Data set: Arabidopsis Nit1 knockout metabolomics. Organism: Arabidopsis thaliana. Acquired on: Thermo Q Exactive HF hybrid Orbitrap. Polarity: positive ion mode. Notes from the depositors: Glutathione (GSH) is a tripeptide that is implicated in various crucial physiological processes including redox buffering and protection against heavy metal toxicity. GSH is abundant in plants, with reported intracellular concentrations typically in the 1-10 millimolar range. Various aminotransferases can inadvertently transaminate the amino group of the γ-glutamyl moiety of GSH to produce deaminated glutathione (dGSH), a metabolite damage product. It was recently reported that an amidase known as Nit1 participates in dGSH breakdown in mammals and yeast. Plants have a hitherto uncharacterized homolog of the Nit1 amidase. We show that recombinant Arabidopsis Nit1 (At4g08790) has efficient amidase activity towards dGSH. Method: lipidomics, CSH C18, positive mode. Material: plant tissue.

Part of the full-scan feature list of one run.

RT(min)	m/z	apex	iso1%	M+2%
4.97	758.9385	2.2e6	-	-
4.97	733.7918	2.1e6	-	-
4.97	311.2585	1.7e6	-	-
4.97	125.0000	1.1e6	-	-
4.97	765.3491	6.3e5	-	-
4.97	190.3915	4.3e5	-	-
4.97	716.5193	3.4e5	-	-
4.97	190.1459	2.0e6	-	-
4.97	233.6644	7.1e5	-	-
4.97	747.4331	5.5e5	-	-
4.97	769.9592	5.2e5	-	-
4.98	594.5175	6.7e5	-	-
4.99	764.3351	1.4e6	-	-
4.99	233.6578	1.2e6	-	-
4.99	263.2372	3.9e5	-	-
5.00	613.4833	8.1e5	-	-
5.00	233.9087	5.5e5	-	-
5.00	233.9148	4.1e5	-	-
5.00	314.2775	1.8e6	-	-
5.00	338.2776	1.5e6	-	-
5.01	573.4881	3.0e6	39	-
5.01	782.5669	2.4e6	-	-
5.01	788.5466	2.3e6	52	-
5.01	593.5139	1.8e6	-	-
5.02	339.2899	2.3e6	-	-
5.02	900.6332	1.8e6	62	-
5.02	923.5179	2.2e6	63	-
5.02	939.5148	2.0e6	81	-
5.04	536.1663	1.8e6	55	34
5.04	808.5474	1.5e6	65	-
5.04	783.5734	8.1e5	-	-
5.04	828.6239	5.5e5	-	-
5.04	785.9843	4.9e5	-	-
5.04	383.3677	1.3e6	-	-
5.04	795.5765	1.1e6	107	-
5.04	192.6413	1.1e6	-	-
5.04	192.6466	8.5e5	-	-
5.05	690.5081	3.2e6	48	-
5.05	196.3995	3.0e6	-	-
5.05	335.2583	2.6e6	13	-
